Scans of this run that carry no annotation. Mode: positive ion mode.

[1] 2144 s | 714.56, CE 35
strong (>30%): 696.40
medium (5-30%): 534.44
weak (<5%): 516.48 552.01 573.49 574.53 697.34

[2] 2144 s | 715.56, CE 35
strong (>30%): 696.42 697.42
medium (5-30%): 534.39 573.49
weak (<5%): 516.50 535.52 552.06 574.56

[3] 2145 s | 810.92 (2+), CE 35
strong (>30%): 666.22 679.86 680.58 736.41 737.10 1164.52
medium (5-30%): 722.65 723.54 727.71 738.04 788.12 788.98 793.15 793.84 994.53 1065.50 1066.53 1165.52 1166.53 1221.61 1222.61
weak (<5%): 308.36 439.21 611.42 681.48 682.68 728.50 995.53

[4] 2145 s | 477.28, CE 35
strong (>30%): 335.34 458.28
medium (5-30%): 336.33 415.34 459.28
weak (<5%): 243.17 261.32 304.45 337.31 416.33 433.06 460.30

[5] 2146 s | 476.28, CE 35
strong (>30%): 335.32 458.24
medium (5-30%): 261.23 336.36 415.27 459.27
weak (<5%): 243.40 262.42 304.38 416.28

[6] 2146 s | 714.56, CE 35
strong (>30%): 696.37
medium (5-30%): 534.42 573.44
weak (<5%): 516.54 552.22 574.58 697.33

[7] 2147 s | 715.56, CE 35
strong (>30%): 696.41 697.45
medium (5-30%): 534.43 573.45
weak (<5%): 516.45 535.45 552.08 574.54

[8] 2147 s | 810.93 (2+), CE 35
strong (>30%): 680.53 736.64
medium (5-30%): 666.10 679.79 722.76 723.60 737.58 788.20 793.37 1065.59 1066.56 1164.60 1165.61 1221.57 1222.54
weak (<5%): 308.28 538.28 666.93 681.50 727.46 728.27 789.29 792.70 794.18 994.44 995.34 1166.63 1223.58

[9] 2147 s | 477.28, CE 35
strong (>30%): 335.30 458.23
medium (5-30%): 261.32 336.27 415.21 459.23
weak (<5%): 243.25 262.31 304.34 416.19 433.20 460.27

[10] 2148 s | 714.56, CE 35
strong (>30%): 696.37
medium (5-30%): 534.47 573.48
weak (<5%): 516.49 552.00 574.63 697.33

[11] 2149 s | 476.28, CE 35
strong (>30%): 335.37 458.26
medium (5-30%): 261.31 336.39 415.29 459.29
weak (<5%): 243.22 304.48 416.34 433.36

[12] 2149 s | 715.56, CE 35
strong (>30%): 696.34 697.42
medium (5-30%): 534.41 573.45
weak (<5%): 516.38 535.48 552.20 574.53

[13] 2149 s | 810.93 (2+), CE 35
strong (>30%): 680.14 736.62
medium (5-30%): 666.13 681.02 722.37 723.10 727.55 737.47 788.16 789.22 793.63 1065.52 1066.55 1164.58 1165.55 1221.64 1222.59
weak (<5%): 308.25 439.29 666.98 671.57 728.45 738.11 793.02 794.35 994.63 995.60 1166.65

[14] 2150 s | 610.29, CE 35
strong (>30%): 397.31 448.29
medium (5-30%): 195.14 236.23 365.22 366.26 368.30 396.46 398.31 436.24 449.28 577.35 578.35
weak (<5%): 174.29 192.19 348.35 369.24 380.40 395.23 399.42 434.32 437.26 450.27 560.39 579.41 591.55 592.42 593.41

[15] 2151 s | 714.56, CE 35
strong (>30%): 696.38
medium (5-30%): 534.40 573.51
weak (<5%): 516.62 552.17 574.52

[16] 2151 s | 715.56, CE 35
strong (>30%): 696.40 697.37
medium (5-30%): 534.39 535.42 573.50
weak (<5%): 516.55 517.41 552.19 574.57

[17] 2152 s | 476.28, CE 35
strong (>30%): 335.31 458.27
medium (5-30%): 261.31 336.35 415.33 459.31
weak (<5%): 155.17 243.24 304.18 416.35 434.30

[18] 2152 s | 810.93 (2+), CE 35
strong (>30%): 680.08 736.36 737.10
medium (5-30%): 665.84 666.56 681.08 722.62 727.75 787.98 788.75 793.33 794.05 994.51 1065.54 1066.57 1164.58 1165.68 1166.64 1221.54 1222.63
weak (<5%): 308.24 538.42 723.84 728.48 738.01 789.63 1223.80 1358.77

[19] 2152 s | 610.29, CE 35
strong (>30%): 397.20 448.24
medium (5-30%): 195.20 236.17 365.23 366.29 368.24 398.28 436.30 449.33 577.30 578.37
weak (<5%): 174.16 192.18 196.20 224.27 336.24 369.42 395.41 399.47 413.42 434.28 437.27 450.39 590.47 591.45 592.31 593.28

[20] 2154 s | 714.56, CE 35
strong (>30%): 696.38
medium (5-30%): 534.38 573.43
weak (<5%): 516.53 552.12 574.58

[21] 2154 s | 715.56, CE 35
strong (>30%): 696.33 697.39
medium (5-30%): 534.43 573.48
weak (<5%): 516.52 517.56 535.47 552.17 574.49

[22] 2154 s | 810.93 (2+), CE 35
strong (>30%): 680.08 736.62
medium (5-30%): 665.92 666.57 681.09 722.38 723.08 727.92 737.55 788.20 793.20 994.47 1065.60 1164.58 1165.63 1221.63 1222.59
weak (<5%): 308.28 421.29 671.09 728.64 789.36 793.99 995.48 1066.54 1166.68 1223.75 1358.61

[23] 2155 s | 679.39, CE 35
strong (>30%): 337.35 355.18 469.07 499.35 661.24
medium (5-30%): 245.34 263.37 293.33 315.58 407.13 419.37 437.33 463.55 485.79 486.93 647.22
weak (<5%): 265.19 275.23 417.00 424.51 451.29 455.15 481.44 516.95 606.64 617.34 629.38 662.06

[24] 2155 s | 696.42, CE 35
strong (>30%): 337.40 355.31 499.36 516.74 661.30
medium (5-30%): 245.38 262.35 263.41 534.62
weak (<5%): 272.34 356.45 395.03 442.47 463.35 469.25 481.31 487.21 500.45 504.41 516.06 518.64 569.37 583.65 597.20 597.86 598.64 629.31 678.67

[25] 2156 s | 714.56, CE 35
strong (>30%): 696.40
medium (5-30%): 534.41 573.50
weak (<5%): 516.57 552.20 574.59

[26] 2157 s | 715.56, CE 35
strong (>30%): 696.39
medium (5-30%): 534.44 697.52
weak (<5%): 516.57 535.44 552.19 573.45 574.45

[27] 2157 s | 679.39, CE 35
strong (>30%): 337.27 355.32 469.31 486.93 499.36 661.39
medium (5-30%): 245.29 263.21 293.51 325.31 373.00 436.39 437.37 455.28 467.99 481.32 488.56 516.80
weak (<5%): 261.51 308.48 316.47 356.26 432.92 515.97 609.37 643.31 652.53 665.12

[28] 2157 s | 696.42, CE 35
strong (>30%): 337.41 355.19 499.36 516.69 661.32
medium (5-30%): 245.22 262.36 263.37 354.58 515.76 518.62 534.58
weak (<5%): 379.35 463.29 468.98 481.45 487.34 504.44 517.78 583.83 596.37 597.44 598.70 599.60 629.33 677.71 678.50 680.99

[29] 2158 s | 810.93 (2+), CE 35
strong (>30%): 680.09 736.61
medium (5-30%): 666.09 680.98 722.68 737.59 788.13 793.15 1065.63 1164.54 1165.68 1221.65 1222.57
weak (<5%): 308.23 456.23 538.17 666.97 671.28 723.60 727.35 728.10 789.07 793.99 994.48 995.45 1066.71 1166.66 1223.57

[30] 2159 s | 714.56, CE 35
strong (>30%): 696.42
medium (5-30%): 534.39 573.53
weak (<5%): 516.51 552.11 574.58 697.32

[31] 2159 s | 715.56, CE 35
strong (>30%): 696.41 697.49
medium (5-30%): 534.38 573.52
weak (<5%): 516.45 535.54 552.01 574.51 575.55

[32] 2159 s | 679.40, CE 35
strong (>30%): 337.35 355.14 469.28 499.37 661.22
medium (5-30%): 245.29 263.41 291.24 325.29 419.20 425.60 437.42 439.30 452.39 463.36 464.14 468.12 486.32 487.17 517.14 549.44 647.67
weak (<5%): 207.70 324.48 371.37 455.30 457.07 628.19

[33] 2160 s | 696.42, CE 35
strong (>30%): 262.38 337.33 355.11 499.28 516.61 661.21
medium (5-30%): 245.22 263.33 487.08 518.65 534.46 678.75
weak (<5%): 272.41 280.36 406.52 445.31 463.40 481.11 504.50 517.66 519.68 535.38 554.64 583.61 584.52 597.24 598.87 629.38

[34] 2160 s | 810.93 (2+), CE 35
strong (>30%): 680.11 736.65
medium (5-30%): 665.95 666.71 681.05 722.44 723.05 737.58 788.09 793.28 1065.58 1164.67 1165.71 1221.60 1222.61
weak (<5%): 308.24 421.34 671.35 723.96 727.79 728.52 789.03 794.14 994.53 1066.57 1136.62 1166.62 1223.70

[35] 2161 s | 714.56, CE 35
strong (>30%): 696.39
medium (5-30%): 534.40 573.46
weak (<5%): 516.52 552.39 574.55

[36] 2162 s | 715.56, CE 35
strong (>30%): 696.40 697.43
medium (5-30%): 534.40 573.44
weak (<5%): 516.47 535.47 552.10 574.53

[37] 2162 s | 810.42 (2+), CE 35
strong (>30%): 680.05 736.64
medium (5-30%): 666.06 681.09 722.65 728.07 737.58 788.15 789.08 793.54 1065.46 1164.59 1165.62 1221.61 1222.58
weak (<5%): 308.37 439.27 626.30 667.06 671.48 723.40 727.38 738.46 792.83 795.14 994.59 1066.51 1166.64

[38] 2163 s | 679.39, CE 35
strong (>30%): 337.33 354.99 437.39 469.27 487.03 499.45 661.37
medium (5-30%): 245.42 262.43 263.37 281.28 282.47 381.53 393.55 451.23 454.88 468.09 481.24 486.36 498.83 516.94 525.28 588.06 627.82 638.67 643.27 659.97 665.90

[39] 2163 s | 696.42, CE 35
strong (>30%): 262.30 355.20 499.22 516.47
medium (5-30%): 245.31 263.35 337.41 517.25 518.70 534.40 597.55 661.36
weak (<5%): 272.33 280.30 312.28 442.43 445.68 463.52 486.09 487.08 489.47 535.36 583.63 584.52 598.69 629.22 658.60 677.91

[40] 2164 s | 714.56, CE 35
strong (>30%): 696.35
medium (5-30%): 534.42 573.50
weak (<5%): 516.63 552.03 574.49

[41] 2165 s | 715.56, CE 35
strong (>30%): 696.42 697.51
medium (5-30%): 534.45 573.48
weak (<5%): 535.48 552.17 574.57

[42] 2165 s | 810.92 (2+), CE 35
strong (>30%): 680.05 736.36 737.10 788.09
medium (5-30%): 308.29 666.15 667.10 681.15 722.67 727.60 738.05 793.26 794.12 994.51 1065.52 1066.65 1164.63 1165.60 1221.62 1222.55
weak (<5%): 396.43 456.44 671.17 682.45 714.20 789.11 995.54 1166.57

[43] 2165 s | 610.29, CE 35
strong (>30%): 397.27 448.28
medium (5-30%): 195.09 236.19 365.26 366.30 368.18 398.31 436.17 449.26 577.31 578.32
weak (<5%): 174.28 224.24 336.41 369.23 380.36 395.36 399.29 413.29 434.37 437.25 450.26 467.52 590.39 591.39 592.32 593.44

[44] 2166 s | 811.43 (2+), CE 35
strong (>30%): 680.12 736.37 737.13 1164.60
medium (5-30%): 665.78 666.45 667.14 681.17 722.67 727.82 728.62 737.95 787.87 788.57 793.31 994.53 1065.54 1066.57 1165.65 1221.58 1222.63
weak (<5%): 308.30 456.36 671.53 723.59 780.11 1067.55 1166.70

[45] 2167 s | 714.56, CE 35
strong (>30%): 696.40
medium (5-30%): 534.37 573.47
weak (<5%): 516.46 552.01 574.52 697.34

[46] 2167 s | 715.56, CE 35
strong (>30%): 696.38 697.41
medium (5-30%): 534.46 535.54 573.47
weak (<5%): 516.58 552.09 553.08 574.51

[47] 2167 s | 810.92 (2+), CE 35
strong (>30%): 680.52 736.64
medium (5-30%): 665.88 666.56 679.80 722.63 737.57 788.14 793.69 1065.55 1066.52 1164.53 1165.64 1221.54
weak (<5%): 308.25 439.18 657.60 681.56 723.58 727.68 728.50 780.66 789.04 792.84 994.45 1166.72 1222.62 1223.81

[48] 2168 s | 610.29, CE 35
strong (>30%): 397.25 448.22
medium (5-30%): 195.15 236.24 365.39 366.36 368.20 398.31 436.27 449.23 577.34 578.31
weak (<5%): 174.15 224.23 336.29 348.27 369.25 380.24 395.38 399.28 404.25 413.27 434.31 437.40 450.30 590.45 591.36 592.34

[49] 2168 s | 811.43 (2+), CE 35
strong (>30%): 679.86 680.65 736.35 737.08
medium (5-30%): 665.88 666.65 722.61 727.70 738.10 787.91 788.53 793.34 1065.50 1066.66 1164.63 1165.62 1166.61 1221.72
weak (<5%): 308.37 439.32 681.55 723.29 728.52 780.37 994.45 995.53 1222.59 1223.65

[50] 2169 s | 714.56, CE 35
strong (>30%): 696.41
medium (5-30%): 534.43 573.50
weak (<5%): 516.58 552.02 574.58 697.43

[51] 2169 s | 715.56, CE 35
strong (>30%): 696.43
medium (5-30%): 534.43 535.56 573.52 697.41
weak (<5%): 516.56 552.12 574.50

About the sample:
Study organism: Solanum melongena
Mass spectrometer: LTQ-FT (Thermo Fisher Scientific)
Run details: tissue: peel of fruit; organism: Solanum melongena; cultivar: Senryounigou
Title: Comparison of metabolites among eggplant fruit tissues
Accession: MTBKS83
